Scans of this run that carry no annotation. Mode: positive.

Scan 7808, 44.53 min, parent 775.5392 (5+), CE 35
mass/charge Height
760.874     256
811.501     264
901.495     258
918.909     274
923.249     534
936.969     999
941.475     178
944.667     155
951.853     257
1996.781    289

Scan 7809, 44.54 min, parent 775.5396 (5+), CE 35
mass/charge Height
811.487     402
901.332     410
923.223     768
927.034     258
936.900     999
937.625     340
945.099     385
951.828     316
1983.174    389
1998.291    274

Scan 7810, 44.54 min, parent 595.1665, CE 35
mass/charge Height
181.050     15
215.120     10
271.076     713
287.187     112
433.042     999
449.048     50
462.831     12
556.994     19
573.877     12
578.765     12

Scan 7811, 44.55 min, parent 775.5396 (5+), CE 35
mass/charge Height
760.937     231
763.295     137
811.586     332
815.596     240
901.359     197
923.105     688
936.919     999
944.903     280
951.883     222
1959.602    194

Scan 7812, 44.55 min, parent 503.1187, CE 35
mass/charge Height
255.087     999
256.084     582

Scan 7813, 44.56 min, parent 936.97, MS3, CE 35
mass/charge Height
871.213     153
873.166     193
881.699     184
885.995     266
890.258     918
890.872     239
897.804     156
906.825     195
914.965     292
918.354     999

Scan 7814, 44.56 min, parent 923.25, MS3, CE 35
mass/charge Height
869.732     566
894.264     580
900.118     999
904.424     541
905.268     454
906.297     439
908.997     663
909.716     778
910.470     913
911.517     408

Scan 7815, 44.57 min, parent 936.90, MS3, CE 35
mass/charge Height
851.355     193
867.388     321
874.899     210
885.675     156
890.449     999
904.402     157
910.915     300
911.877     253
912.612     228
913.667     405

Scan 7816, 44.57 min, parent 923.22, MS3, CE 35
mass/charge Height
884.036     725
891.452     414
895.654     462
899.942     899
903.470     839
905.279     516
909.519     462
910.305     362
911.951     999
914.441     607

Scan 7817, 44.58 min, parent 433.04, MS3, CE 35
mass/charge Height
271.069     999
313.203     14
337.288     11
366.930     26
379.180     15
415.262     55

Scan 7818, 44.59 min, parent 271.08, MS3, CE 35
mass/charge Height
145.069     137
148.892     257
152.984     950
159.011     484
215.087     999
225.215     199
226.122     105
229.145     251
243.143     948
253.122     629

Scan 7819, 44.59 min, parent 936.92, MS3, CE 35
mass/charge Height
274.368     53
873.611     142
900.006     999
911.655     417
912.718     231
913.849     218
917.862     515
918.620     731
922.804     76
926.138     277

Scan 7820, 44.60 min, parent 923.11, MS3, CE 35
mass/charge Height
803.146     576
806.919     578
852.397     899
893.112     629
900.078     999
901.466     674
907.083     598
907.817     661
910.539     438
914.542     484

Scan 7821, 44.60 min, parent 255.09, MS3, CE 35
mass/charge Height
136.977     776
137.972     151
144.937     169
185.020     88
199.145     999
200.038     577
227.081     594
228.128     446
237.088     255
238.123     188

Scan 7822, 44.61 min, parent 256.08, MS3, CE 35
mass/charge Height
120.969     61
137.073     540
138.037     301
166.077     120
185.137     85
199.099     176
200.030     999
212.115     61
228.135     742
238.209     386

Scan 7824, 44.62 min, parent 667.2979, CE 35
mass/charge Height
452.373     53
478.200     46
496.086     24
510.265     999
599.328     29
607.394     28
617.258     63
631.276     255
635.337     783
649.268     53

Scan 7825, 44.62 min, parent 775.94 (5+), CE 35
mass/charge Height
811.632     721
918.904     304
923.303     999
936.932     757
941.212     200
944.908     305
947.820     217
951.523     223
1958.174    210
1991.482    267

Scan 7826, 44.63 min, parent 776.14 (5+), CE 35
mass/charge Height
749.715     283
757.355     204
811.545     463
901.368     240
918.995     206
923.320     999
936.981     872
951.934     276
1997.380    286
1998.106    204

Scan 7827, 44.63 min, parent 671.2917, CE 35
mass/charge Height
365.030     321
511.242     93
512.380     196
513.357     359
526.837     97
617.204     141
634.271     232
635.260     999
638.396     269
653.047     942

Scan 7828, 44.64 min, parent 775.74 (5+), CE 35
mass/charge Height
760.801     183
811.582     586
901.356     212
918.856     192
923.176     999
936.840     711
944.972     211
947.542     197
952.007     266
1952.362    625

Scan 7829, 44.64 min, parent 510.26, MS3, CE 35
mass/charge Height
337.161     647
338.332     92
339.166     32
345.169     24
369.248     999
370.240     271
371.223     23
434.365     14
460.415     25
478.249     900

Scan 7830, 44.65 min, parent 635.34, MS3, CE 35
mass/charge Height
337.279     94
401.201     268
452.284     999
476.305     102
478.229     340
494.372     161
496.137     103
591.265     68
599.313     180
617.229     741

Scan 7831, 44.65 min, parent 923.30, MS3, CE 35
mass/charge Height
403.114     125
884.772     224
887.717     290
899.494     999
900.331     245
905.533     181
907.483     367
909.964     330
912.183     237
914.286     338

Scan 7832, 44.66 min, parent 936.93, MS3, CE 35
mass/charge Height
852.573     212
863.072     211
870.472     275
890.597     999
893.524     778
894.885     434
913.583     659
914.343     266
917.851     651
921.174     288

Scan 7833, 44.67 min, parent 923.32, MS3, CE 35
mass/charge Height
833.671     511
855.019     294
869.855     559
894.074     290
898.122     308
904.798     999
905.660     367
907.036     432
910.471     838
914.156     370

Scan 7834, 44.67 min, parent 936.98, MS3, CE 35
mass/charge Height
861.600     255
874.460     324
886.040     999
890.571     220
894.299     339
905.591     245
907.489     346
911.791     333
918.546     296
923.979     238

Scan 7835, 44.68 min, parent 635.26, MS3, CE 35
mass/charge Height
210.932     45
321.978     62
329.146     64
561.557     96
581.300     40
591.346     74
598.923     85
602.093     52
603.266     110
617.205     999

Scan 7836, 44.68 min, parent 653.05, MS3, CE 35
mass/charge Height
170.306     413
255.346     733
315.228     999
619.785     951
627.426     363

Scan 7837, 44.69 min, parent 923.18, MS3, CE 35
mass/charge Height
717.722     240
789.490     343
884.345     812
887.542     271
892.789     330
896.193     999
897.688     619
900.686     612
904.872     861
912.089     606

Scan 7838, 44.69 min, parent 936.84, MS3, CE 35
mass/charge Height
805.373     262
861.423     277
885.715     800
890.593     827
894.296     305
895.462     306
899.870     999
913.540     368
917.958     387
927.796     275

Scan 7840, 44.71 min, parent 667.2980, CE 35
mass/charge Height
452.349     60
478.260     59
496.092     23
510.265     999
599.301     26
607.323     30
617.258     58
631.292     291
635.403     616
649.182     71

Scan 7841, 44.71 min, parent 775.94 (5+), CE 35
mass/charge Height
763.509     255
811.679     711
918.657     175
923.263     999
937.087     726
943.347     171
945.305     180
951.631     222
1969.068    170
1979.070    896

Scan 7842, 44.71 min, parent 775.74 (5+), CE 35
mass/charge Height
811.586     800
918.913     257
923.169     999
936.562     401
937.217     324
944.848     282
1957.195    338
1969.531    342
1973.323    346
1980.781    587

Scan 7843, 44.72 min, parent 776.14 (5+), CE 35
mass/charge Height
760.816     280
763.497     220
811.787     630
919.132     210
922.952     573
923.649     559
937.014     999
951.927     252
1960.082    567
1991.562    329

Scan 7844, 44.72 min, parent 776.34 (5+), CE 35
mass/charge Height
765.567     182
811.796     625
901.097     145
918.596     172
919.485     188
922.680     150
923.472     999
936.995     671
945.514     145
952.214     218

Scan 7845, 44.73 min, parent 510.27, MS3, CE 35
mass/charge Height
337.149     619
338.110     104
339.242     34
345.141     21
369.220     999
370.196     220
371.351     31
450.250     26
460.325     24
478.261     899

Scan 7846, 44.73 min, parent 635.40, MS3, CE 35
mass/charge Height
337.306     92
401.168     268
452.336     999
476.266     119
478.184     348
494.384     122
575.290     106
591.302     97
599.311     221
617.325     835

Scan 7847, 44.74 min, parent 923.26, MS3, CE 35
mass/charge Height
850.836     160
854.945     296
873.965     225
884.823     555
893.702     254
895.738     285
904.357     418
905.403     187
910.368     144
914.310     999

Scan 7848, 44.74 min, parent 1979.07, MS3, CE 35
mass/charge Height
1824.458    439
1861.612    349
1887.765    999
1917.103    494
1918.306    681
1942.891    695
1944.744    454
1956.921    355
1960.282    325
1968.833    888

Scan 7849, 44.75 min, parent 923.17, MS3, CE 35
mass/charge Height
839.423     401
846.141     489
889.665     548
893.589     630
897.316     535
900.226     715
904.840     368
905.915     367
908.322     426
911.832     999

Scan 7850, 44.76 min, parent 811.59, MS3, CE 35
mass/charge Height
737.806     174
761.119     526
765.612     198
775.268     644
780.010     999
787.337     626
789.518     383
790.998     620
796.564     516
800.105     870

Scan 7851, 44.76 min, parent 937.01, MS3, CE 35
mass/charge Height
795.716     415
861.556     563
883.826     206
886.037     814
890.522     557
904.423     243
913.659     999
918.435     440
920.969     377
924.566     322

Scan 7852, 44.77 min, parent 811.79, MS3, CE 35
mass/charge Height
689.772     193
769.292     664
771.012     188
781.900     363
782.673     300
785.734     678
788.252     999
788.955     257
790.116     345
792.046     399

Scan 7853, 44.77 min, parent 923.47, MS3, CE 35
mass/charge Height
430.014     316
832.744     323
878.432     498
888.810     427
890.133     515
894.996     382
896.206     999
904.257     700
907.634     829
914.291     661

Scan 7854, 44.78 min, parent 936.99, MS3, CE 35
mass/charge Height
861.536     274
880.846     376
890.146     278
890.966     691
904.448     356
914.398     999
921.021     359
921.633     277
923.584     236
928.220     485

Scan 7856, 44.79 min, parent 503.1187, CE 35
mass/charge Height
255.036     999

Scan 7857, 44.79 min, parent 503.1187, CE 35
mass/charge Height
255.098     999
256.093     798
486.062     10

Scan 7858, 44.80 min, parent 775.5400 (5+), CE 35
mass/charge Height
749.477     230
811.411     456
812.068     426
901.644     261
923.162     999
923.850     437
936.769     801
937.491     340
952.411     220
1992.276    255

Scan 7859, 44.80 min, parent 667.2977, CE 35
mass/charge Height
452.249     48
478.231     41
510.264     999
575.308     18
599.376     31
607.246     31
617.266     56
631.242     263
635.308     502
649.334     77

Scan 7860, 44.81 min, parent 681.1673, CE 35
mass/charge Height
271.118     710
287.197     165
433.113     177
501.115     27
519.110     999
535.136     335
645.185     119
648.921     42
662.265     38
663.175     149

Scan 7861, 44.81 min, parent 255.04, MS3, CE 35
mass/charge Height
136.971     537
145.027     116
157.084     38
184.932     59
199.104     999
209.140     61
211.213     56
213.067     38
227.088     692
237.042     286

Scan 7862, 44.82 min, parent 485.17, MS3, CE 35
mass/charge Height
178.832     74
197.157     538
242.289     616
255.139     231
259.717     178
453.886     88
467.208     999

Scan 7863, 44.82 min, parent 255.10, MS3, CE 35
mass/charge Height
136.944     735
138.029     88
144.883     147
199.039     999
200.106     342
211.190     101
227.070     669
228.121     247
237.101     235
238.085     110

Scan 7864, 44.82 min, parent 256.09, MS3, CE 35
mass/charge Height
136.977     250
138.001     315
145.011     82
146.016     49
199.154     253
200.083     999
212.159     101
227.087     50
228.168     570
238.117     159

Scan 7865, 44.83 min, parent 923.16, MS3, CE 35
mass/charge Height
824.193     637
878.638     591
885.116     557
894.382     582
895.216     582
899.923     999
904.802     696
907.314     761
912.214     858
914.494     494

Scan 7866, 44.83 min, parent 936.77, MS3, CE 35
mass/charge Height
754.046     279
871.155     169
872.722     204
885.690     318
890.575     999
903.522     168
907.109     194
914.476     415
918.745     277
925.154     218

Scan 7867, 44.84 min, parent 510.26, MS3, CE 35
mass/charge Height
206.135     10
337.194     403
338.257     116
339.368     22
345.201     27
369.230     999
370.211     267
478.155     672

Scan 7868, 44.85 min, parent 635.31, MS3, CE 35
mass/charge Height
262.051     93
384.044     77
401.138     128
434.362     146
452.314     704
458.261     77
478.230     282
591.102     68
599.324     157
617.231     999

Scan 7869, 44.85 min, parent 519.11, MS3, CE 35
mass/charge Height
271.133     999
295.093     72
337.392     32
379.132     12
423.663     22
432.878     101
457.027     21
475.466     38
483.068     18
501.323     106

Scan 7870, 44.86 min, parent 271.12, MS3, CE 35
mass/charge Height
145.145     64
148.983     145
153.005     795
159.082     109
167.733     348
186.943     93
197.145     135
215.169     999
243.200     736
252.963     362

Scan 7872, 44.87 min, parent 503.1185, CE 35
mass/charge Height
255.091     999

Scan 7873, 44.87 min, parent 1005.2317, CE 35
mass/charge Height
908.530     235
927.283     229
942.999     266
968.999     304
978.602     472
980.420     273
985.824     233
991.345     999
992.410     487
993.104     255

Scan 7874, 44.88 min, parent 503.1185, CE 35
mass/charge Height
255.130     885
256.136     999
257.199     427
486.155     13

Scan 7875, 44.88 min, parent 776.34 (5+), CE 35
mass/charge Height
760.934     237
763.299     220
811.661     596
901.556     225
918.698     195
922.688     251
923.465     739
937.175     999
945.530     189
1945.906    161

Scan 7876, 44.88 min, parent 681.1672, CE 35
mass/charge Height
271.096     722
287.212     59
433.227     100
501.224     49
519.087     999
535.125     165
631.260     50
645.292     105
662.599     38
663.245     124

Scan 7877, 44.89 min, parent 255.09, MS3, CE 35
mass/charge Height
136.989     602
144.954     93
165.137     29
181.006     30
185.018     48
199.102     999
209.142     45
211.144     63
227.087     654
237.155     239

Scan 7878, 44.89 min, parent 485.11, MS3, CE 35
mass/charge Height
179.701     277
197.044     102
254.980     999
467.233     488

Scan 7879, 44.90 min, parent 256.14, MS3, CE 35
mass/charge Height
136.972     357
137.948     373
185.879     89
199.256     248
200.127     999
201.057     347
228.147     740
229.124     311
238.090     186
239.257     88

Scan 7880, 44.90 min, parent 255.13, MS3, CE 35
mass/charge Height
136.858     917
138.066     158
145.002     122
199.019     999
200.081     695
212.094     90
227.190     699
228.121     800
237.126     217
238.152     198

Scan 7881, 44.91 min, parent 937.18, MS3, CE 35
mass/charge Height
885.908     800
890.204     999
891.373     294
893.115     298
907.034     285
911.487     264
914.097     225
917.956     669
921.854     257
925.287     552

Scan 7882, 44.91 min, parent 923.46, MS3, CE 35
mass/charge Height
806.866     999
832.442     598
882.239     393
886.339     673
901.548     354
908.407     346
909.695     415
910.304     379
910.988     413
914.179     677

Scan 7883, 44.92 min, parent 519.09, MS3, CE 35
mass/charge Height
271.072     999
313.277     16
379.736     16
415.266     10
433.026     105
483.040     40
501.092     99

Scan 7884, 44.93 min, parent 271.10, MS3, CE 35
mass/charge Height
132.822     131
144.868     95
148.919     224
153.027     630
173.188     190
181.265     155
196.959     96
215.043     999
243.095     648
253.214     146

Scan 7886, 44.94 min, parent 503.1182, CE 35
mass/charge Height
255.090     999

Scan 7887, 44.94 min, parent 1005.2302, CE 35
mass/charge Height
756.494     906
809.529     890
810.238     615
828.231     599
846.634     996
916.087     634
927.265     573
982.311     999
984.458     745
991.451     839

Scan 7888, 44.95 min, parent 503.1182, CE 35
mass/charge Height
255.086     766
256.092     999
257.049     245
418.046     12
459.984     11

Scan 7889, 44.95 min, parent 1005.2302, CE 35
mass/charge Height
496.308     567
922.771     430
951.795     276
954.497     921
976.288     878
982.999     999
984.310     445
989.673     429
990.329     862
991.269     478

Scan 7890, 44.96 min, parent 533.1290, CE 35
mass/charge Height
285.071     999

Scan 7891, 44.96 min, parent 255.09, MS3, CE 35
mass/charge Height
132.858     23
136.921     447
145.036     68
149.081     22
156.992     50
181.130     77
185.081     24
199.099     999
227.121     580
237.141     296

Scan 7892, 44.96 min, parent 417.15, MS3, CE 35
mass/charge Height
255.127     999

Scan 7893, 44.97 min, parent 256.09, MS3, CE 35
mass/charge Height
136.988     380
137.938     482
199.013     303
200.137     999
201.075     456
227.154     155
228.093     668
229.133     296
238.104     389
239.150     165

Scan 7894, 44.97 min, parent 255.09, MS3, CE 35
mass/charge Height
136.865     743
138.111     312
185.143     69
199.137     999
200.078     639
209.010     100
227.122     630
227.952     588
237.510     147
238.142     413

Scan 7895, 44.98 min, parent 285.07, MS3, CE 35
mass/charge Height
145.035     52
166.933     63
197.034     62
225.017     141
226.227     21
229.173     192
239.068     19
254.092     19
257.096     125
270.122     999

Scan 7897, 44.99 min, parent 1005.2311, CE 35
mass/charge Height
694.256     568
754.802     561
757.470     388
794.839     515
873.806     400
880.592     413
933.895     585
975.312     410
978.764     662
991.358     999

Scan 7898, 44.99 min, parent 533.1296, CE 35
mass/charge Height
285.117     999

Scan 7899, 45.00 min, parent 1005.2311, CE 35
mass/charge Height
497.366     468
539.865     317
811.744     330
825.635     283
841.746     379
847.602     487
951.307     575
985.834     534
990.427     595
991.412     999

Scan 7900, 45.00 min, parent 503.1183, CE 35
mass/charge Height
255.094     884
256.071     999
257.070     569
417.707     11
487.118     11

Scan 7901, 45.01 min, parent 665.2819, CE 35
mass/charge Height
285.202     21
614.068     16
615.276     84
633.251     19
646.622     169
647.289     999

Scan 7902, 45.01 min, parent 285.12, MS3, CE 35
mass/charge Height
144.989     85
166.997     78
197.033     48
225.109     145
229.126     154
253.068     14
254.148     18
257.163     106
267.097     36
270.054     999

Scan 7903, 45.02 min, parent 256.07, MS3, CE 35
mass/charge Height
136.997     561
137.904     494
150.032     103
185.047     97
198.995     456
199.989     999
201.047     291
228.078     686
229.137     286
238.055     350

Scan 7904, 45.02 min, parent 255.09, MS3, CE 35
mass/charge Height
136.994     898
137.992     245
145.028     137
185.091     124
199.080     999
200.104     810
227.070     855
228.117     660
237.038     230
238.077     228

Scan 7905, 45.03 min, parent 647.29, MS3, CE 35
mass/charge Height
303.227     13
615.333     999

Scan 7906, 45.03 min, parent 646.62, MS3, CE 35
mass/charge Height
206.115     19
271.267     16
345.085     13
474.265     19
475.472     13
506.496     16
510.294     15
597.277     44
614.581     155
615.380     999

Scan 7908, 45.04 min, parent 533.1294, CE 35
mass/charge Height
285.099     999

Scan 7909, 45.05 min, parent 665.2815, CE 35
mass/charge Height
285.150     14
510.178     11
614.150     12
615.321     111
633.224     21
647.200     999

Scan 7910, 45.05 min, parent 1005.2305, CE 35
mass/charge Height
734.287     971
736.135     755
835.222     648
864.871     767
868.202     587
884.500     623
938.756     780
980.956     999
985.538     645
992.957     583

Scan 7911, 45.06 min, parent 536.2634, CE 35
mass/charge Height
176.023     47
273.109     20
286.111     18
287.239     14
290.013     15
372.235     16
390.282     103
407.282     999
518.340     32

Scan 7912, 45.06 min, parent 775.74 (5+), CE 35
mass/charge Height
749.685     162
760.851     195
811.604     416
901.141     203
918.761     222
923.127     554
932.412     178
936.912     999
945.239     197
951.917     168

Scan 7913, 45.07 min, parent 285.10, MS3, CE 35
mass/charge Height
145.019     71
166.887     80
197.181     27
225.211     188
229.139     132
239.293     18
253.241     19
257.138     106
267.102     44
270.180     999

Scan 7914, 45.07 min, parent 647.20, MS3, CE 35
mass/charge Height
303.268     21
615.257     999

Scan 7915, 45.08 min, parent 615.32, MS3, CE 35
mass/charge Height
285.358     190
313.099     405
447.900     85
456.072     85
474.255     667
475.242     207
476.385     146
571.469     143
587.336     70
597.344     999

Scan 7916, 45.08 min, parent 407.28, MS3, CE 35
mass/charge Height
158.003     127
175.949     519
197.070     40
214.998     27
272.244     16
273.140     79
300.238     78
354.276     68
372.234     260
390.191     999

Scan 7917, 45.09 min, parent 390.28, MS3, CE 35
mass/charge Height
157.272     69
158.098     318
167.681     80
175.871     999
197.129     138
255.207     139
273.087     431
354.113     265
372.363     782

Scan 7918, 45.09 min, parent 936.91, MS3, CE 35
mass/charge Height
885.845     304
890.438     999
900.576     289
903.409     197
906.858     193
913.049     634
913.935     385
918.160     831
923.210     184
924.863     224

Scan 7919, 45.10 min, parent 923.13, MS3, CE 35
mass/charge Height
307.156     206
412.536     198
413.253     107
429.882     260
490.008     163
900.878     941
904.502     882
906.515     327
909.866     999
913.829     382

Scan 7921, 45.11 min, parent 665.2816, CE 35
mass/charge Height
614.270     15
615.223     104
633.241     21
647.266     999

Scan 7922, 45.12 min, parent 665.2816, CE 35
mass/charge Height
462.235     34
510.302     52
511.172     22
615.242     41
616.344     120
630.536     28
634.391     49
639.621     25
647.209     364
648.237     999

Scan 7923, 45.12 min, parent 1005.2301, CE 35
mass/charge Height
511.207     342
691.258     323
733.565     974
750.874     667
753.128     700
955.191     899
970.998     709
978.804     830
988.344     999
989.501     291

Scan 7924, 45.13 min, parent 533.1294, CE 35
mass/charge Height
285.087     999
286.115     122

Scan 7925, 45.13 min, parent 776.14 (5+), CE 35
mass/charge Height
760.857     234
811.469     130
901.867     117
918.837     133
923.077     206
932.849     115
937.133     999
944.837     116
1993.776    117
1999.930    472

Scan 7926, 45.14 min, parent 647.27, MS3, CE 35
mass/charge Height
303.200     11
615.215     999

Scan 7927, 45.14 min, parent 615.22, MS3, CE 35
mass/charge Height
271.284     89
285.080     79
313.179     509
381.169     91
416.414     66
446.253     115
474.264     356
475.121     268
571.144     174
597.389     999

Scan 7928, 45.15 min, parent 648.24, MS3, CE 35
mass/charge Height
616.235     999

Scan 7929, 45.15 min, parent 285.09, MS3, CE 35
mass/charge Height
144.958     104
166.993     85
197.073     46
225.132     123
229.139     104
239.027     32
257.215     137
267.156     35
270.069     999
271.142     187

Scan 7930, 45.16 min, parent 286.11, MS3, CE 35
mass/charge Height
144.873     47
146.042     49
167.023     78
225.287     70
226.111     121
230.034     209
240.114     40
258.189     85
270.084     116
271.158     999

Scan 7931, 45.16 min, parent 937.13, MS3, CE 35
mass/charge Height
861.801     497
874.923     438
885.969     999
893.378     442
907.112     730
908.172     514
911.863     517
913.909     886
917.421     368
918.257     651

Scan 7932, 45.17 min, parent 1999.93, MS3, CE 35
mass/charge Height
1920.286    165
1960.232    999
1973.821    98
1980.728    107
1986.640    185
1988.668    146
1989.404    218
1991.137    131
1991.990    256
1994.492    91

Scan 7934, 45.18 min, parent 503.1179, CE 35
mass/charge Height
255.068     999
256.165     332

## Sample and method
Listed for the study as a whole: food metagenome, blank sample
Instrument: LTQ-FT (Thermo Fisher Scientific)
Run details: organism: food metagenome; food: Tofu
Data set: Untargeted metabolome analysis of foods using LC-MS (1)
